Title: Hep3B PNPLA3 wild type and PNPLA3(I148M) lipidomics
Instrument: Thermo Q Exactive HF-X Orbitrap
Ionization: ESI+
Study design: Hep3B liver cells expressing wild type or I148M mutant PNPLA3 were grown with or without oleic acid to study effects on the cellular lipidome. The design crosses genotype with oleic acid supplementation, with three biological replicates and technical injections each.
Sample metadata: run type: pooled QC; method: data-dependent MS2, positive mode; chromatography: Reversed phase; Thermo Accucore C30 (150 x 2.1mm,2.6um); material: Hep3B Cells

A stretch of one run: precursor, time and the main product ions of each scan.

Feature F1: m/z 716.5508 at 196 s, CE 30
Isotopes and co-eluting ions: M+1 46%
# S (above 30% of base peak)
210.7519,210.7644,302.7896
# M (10-30%)
52.0714,59.9879,62.0841,68.9712,89.0601,125.1250,161.9259,254.2856,257.0969,357.2206,416.5039,490.7885,595.7397,710.5605

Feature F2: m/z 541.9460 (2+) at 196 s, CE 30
# S (above 30% of base peak)
77.7539,81.7899,89.0597,95.3449,101.3822,118.9237,133.0856,138.4561,143.4847,160.9805,179.4461,180.2644,188.3364,214.1555,214.1676,229.3131,246.5657,248.2133,302.7881,336.4220,350.4237,459.7243,513.4413,597.7249,737.2053,846.5131,1026.4072,1080.8977

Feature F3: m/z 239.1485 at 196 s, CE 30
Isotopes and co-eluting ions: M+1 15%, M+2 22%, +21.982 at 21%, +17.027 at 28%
# S (above 30% of base peak)
68.8855,89.0600,107.9741,163.0736,205.0197

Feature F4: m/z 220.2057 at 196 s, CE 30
# S (above 30% of base peak)
210.9129,220.2053
# M (10-30%)
62.0743,121.0818,202.1218
# W (below 10%)
90.1070,115.9774

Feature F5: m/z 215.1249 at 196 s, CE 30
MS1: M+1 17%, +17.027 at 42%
# S (above 30% of base peak)
210.7757,210.7885,215.1250
# M (10-30%)
53.8991,62.0822,67.0502,86.0774,109.1013,185.9958,210.7676

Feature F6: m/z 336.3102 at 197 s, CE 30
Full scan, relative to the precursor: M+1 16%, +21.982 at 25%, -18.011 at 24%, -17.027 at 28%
# S (above 30% of base peak)
57.9875,61.9899,63.0072,74.0566,89.0603,95.8574,135.9934,151.0961,198.9368,302.7832

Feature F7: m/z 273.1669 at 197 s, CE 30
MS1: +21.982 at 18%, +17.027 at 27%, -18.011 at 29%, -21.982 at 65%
# S (above 30% of base peak)
273.1665
# M (10-30%)
52.0149,101.9142,205.9969,255.1744

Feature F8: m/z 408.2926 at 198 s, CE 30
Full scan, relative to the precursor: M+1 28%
# S (above 30% of base peak)
81.0703,95.0858,121.1012,131.8770,136.0423,161.0287,215.1169,302.7932

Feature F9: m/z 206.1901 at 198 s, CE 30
# S (above 30% of base peak)
206.1899
# W (below 10%)
62.0310,119.9623,165.1397,169.0824,183.0374,185.8334,188.1066

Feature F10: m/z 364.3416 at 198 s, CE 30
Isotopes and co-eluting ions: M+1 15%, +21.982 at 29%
# S (above 30% of base peak)
94.9952,126.0114,168.9069,229.9554,306.0553,328.3133

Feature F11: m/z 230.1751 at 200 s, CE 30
# S (above 30% of base peak)
182.2056,195.1373,221.9952,230.1750

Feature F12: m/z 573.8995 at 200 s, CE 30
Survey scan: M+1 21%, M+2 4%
# S (above 30% of base peak)
107.0221,156.0366,242.0069,302.7917,338.4115,426.7986,483.4137

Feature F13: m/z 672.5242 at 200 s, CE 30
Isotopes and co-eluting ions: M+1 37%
# S (above 30% of base peak)
89.0600,116.8586,125.1561,234.9728,302.7844,302.8047,358.0294,430.0831,434.9622,498.1252,623.9157

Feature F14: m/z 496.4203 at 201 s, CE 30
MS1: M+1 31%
# S (above 30% of base peak)
71.0826,89.0601,104.1071,108.8761,133.0856,165.1362,184.0732,302.7890
# M (10-30%)
50.9287,51.0225,59.0409,67.9247,88.9447,93.0350,140.0987

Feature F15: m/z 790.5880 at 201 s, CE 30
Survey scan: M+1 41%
# S (above 30% of base peak)
55.0830,89.0600,133.0857,198.0010,213.9339,213.9460,302.7865,333.8871,555.4741,607.0064

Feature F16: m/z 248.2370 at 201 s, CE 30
# S (above 30% of base peak)
215.0184,248.2365
# M (10-30%)
55.0782,61.9840,64.9850,68.0417,91.0131,115.9225,139.8593,194.9385

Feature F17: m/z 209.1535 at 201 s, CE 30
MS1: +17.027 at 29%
# S (above 30% of base peak)
83.9407,84.9601,89.0601,95.0159,115.1458,120.8674,125.9861,129.1189,155.9166,209.1529

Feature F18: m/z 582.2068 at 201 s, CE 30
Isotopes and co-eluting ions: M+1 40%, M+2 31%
# S (above 30% of base peak)
52.0806,133.0863,194.8604,302.7863

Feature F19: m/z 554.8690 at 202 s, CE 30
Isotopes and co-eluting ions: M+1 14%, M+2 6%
# S (above 30% of base peak)
211.2566
# M (10-30%)
95.8715,182.8296,211.2466,234.0474,302.7986,500.3941,504.0393,517.5800,525.4313,530.7486,536.8829,543.8853
# W (below 10%)
87.1245,102.9609

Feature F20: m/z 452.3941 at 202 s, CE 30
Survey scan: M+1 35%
# S (above 30% of base peak)
51.0309,62.8871,75.9110,89.0600,124.0744,133.0858,213.2298,213.8382,236.0475,271.8763,302.7884

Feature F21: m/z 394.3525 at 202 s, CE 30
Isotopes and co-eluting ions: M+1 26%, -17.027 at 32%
# S (above 30% of base peak)
117.8513,222.2102,243.0575,279.1422,302.7913,319.6873

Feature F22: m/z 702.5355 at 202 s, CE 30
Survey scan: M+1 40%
# S (above 30% of base peak)
89.0601,133.0856,302.7835
# M (10-30%)
88.0007,99.1382,112.9593,124.1043,142.1490,146.8308,325.6623,330.8971,409.4631,432.0161,683.2205

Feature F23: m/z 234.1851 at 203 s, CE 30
# S (above 30% of base peak)
234.1849
# W (below 10%)
63.0593,75.9713,77.9551,121.1455,124.1472,177.0494

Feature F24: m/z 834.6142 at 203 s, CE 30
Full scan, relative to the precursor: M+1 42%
# S (above 30% of base peak)
89.0600,110.1001,177.8872,192.1112,302.7946,473.7967,520.5406,529.1717,536.7394,543.8995,783.0983

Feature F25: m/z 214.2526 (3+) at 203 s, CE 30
# S (above 30% of base peak)
191.0232,214.2526
# M (10-30%)
51.2776,53.8967,56.8724,59.4729,59.9991,61.0080,62.1486,65.2428,70.1252,88.5277,89.2875,93.0877,95.4318,105.5835,132.4925,189.2314,219.2511,350.5779,361.2215,380.0430,382.1265,436.0397,444.7257,451.9319,455.6085,576.6780

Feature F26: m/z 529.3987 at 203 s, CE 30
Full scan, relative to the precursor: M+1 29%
# S (above 30% of base peak)
104.1073,184.0730,302.7968,443.0884
# M (10-30%)
51.0386,60.0888,245.8397,282.6917,298.3512,318.2229,414.2269

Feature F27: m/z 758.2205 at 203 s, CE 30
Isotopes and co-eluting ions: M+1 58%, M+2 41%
# S (above 30% of base peak)
54.0616,89.1184,91.0125,91.9534,171.1287,174.7884,208.0554,394.4365,443.8961,609.0813

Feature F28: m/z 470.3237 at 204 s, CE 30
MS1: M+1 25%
# S (above 30% of base peak)
104.9268,156.0422,211.1110,211.1283,280.2047,299.2577,302.7973
# M (10-30%)
240.0786,275.0885

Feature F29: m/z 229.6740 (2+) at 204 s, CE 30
# S (above 30% of base peak)
214.6270,229.6737
# M (10-30%)
61.0095,64.4205,117.9918,137.1219,148.4149,163.6637,178.7166,195.1381,262.6288,292.2158,302.7973,342.4661,352.8914

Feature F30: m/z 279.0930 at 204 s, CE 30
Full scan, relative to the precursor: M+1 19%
# S (above 30% of base peak)
279.0926
# W (below 10%)
52.9851,73.0587,85.9502,160.0981,213.2720,219.7986,248.8008,256.9890

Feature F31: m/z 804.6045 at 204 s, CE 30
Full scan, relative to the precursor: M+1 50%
# S (above 30% of base peak)
61.9821,89.0602,133.0860,158.0094,167.8490,215.2525,219.9750,483.9622,613.7410,671.8895
# M (10-30%)
382.4438

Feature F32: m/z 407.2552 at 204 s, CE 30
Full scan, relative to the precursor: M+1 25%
# S (above 30% of base peak)
70.0549,77.9479,127.0155,165.0311,302.7910,364.9686,380.8473

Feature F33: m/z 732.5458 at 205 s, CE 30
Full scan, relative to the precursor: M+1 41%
# S (above 30% of base peak)
89.0599,211.1426,302.7921
# M (10-30%)
85.0067,133.0856,202.9540,211.1326,265.2052,280.3331,373.3495,400.2176,403.9054,450.7698,537.5408

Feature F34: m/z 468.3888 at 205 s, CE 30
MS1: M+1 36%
# S (above 30% of base peak)
89.0601,213.8720
# M (10-30%)
61.9971,73.0084,76.0223,83.8894,88.9335,94.9368,95.9848,111.9007,133.0856,142.8623,144.9700,167.0486,213.8814,254.1159,279.8620,283.2507,285.7421,302.7854,320.2173,345.3035,403.2827,412.4812

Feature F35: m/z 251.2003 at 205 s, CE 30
# S (above 30% of base peak)
59.0497,214.6315
# M (10-30%)
51.7649,52.5148,56.8378,61.9861,64.1759,67.7631,83.7049,84.3727,112.7944,149.2719,168.4330,178.5502,221.2460

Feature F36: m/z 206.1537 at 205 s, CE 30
# S (above 30% of base peak)
206.1536
# W (below 10%)
66.9785,164.9200,188.1066

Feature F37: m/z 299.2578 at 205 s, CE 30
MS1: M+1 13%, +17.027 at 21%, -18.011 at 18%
# S (above 30% of base peak)
54.0150,55.9518,71.0858,78.0489,89.0375,145.0669,154.8598,213.0191,268.7109,292.7324

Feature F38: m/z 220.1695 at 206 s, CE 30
# S (above 30% of base peak)
220.1691
# M (10-30%)
202.1232
# W (below 10%)
65.9071,187.1312

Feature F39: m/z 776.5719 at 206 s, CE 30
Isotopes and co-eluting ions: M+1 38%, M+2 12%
# S (above 30% of base peak)
59.9275,60.9791,84.1064,96.9811,215.2523,215.2622,250.9635,299.8217,302.7920,307.3179,463.6598,474.8808,506.1958,617.5870,679.3745

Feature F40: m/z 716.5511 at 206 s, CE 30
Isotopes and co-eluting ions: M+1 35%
# S (above 30% of base peak)
89.0600,210.8308,210.8441
# M (10-30%)
62.0789,70.0296,90.0659,96.0137,98.9443,133.0856,210.8213,302.7850,302.8022,367.2838,378.7428,516.8301,543.7518,586.9150,616.0828
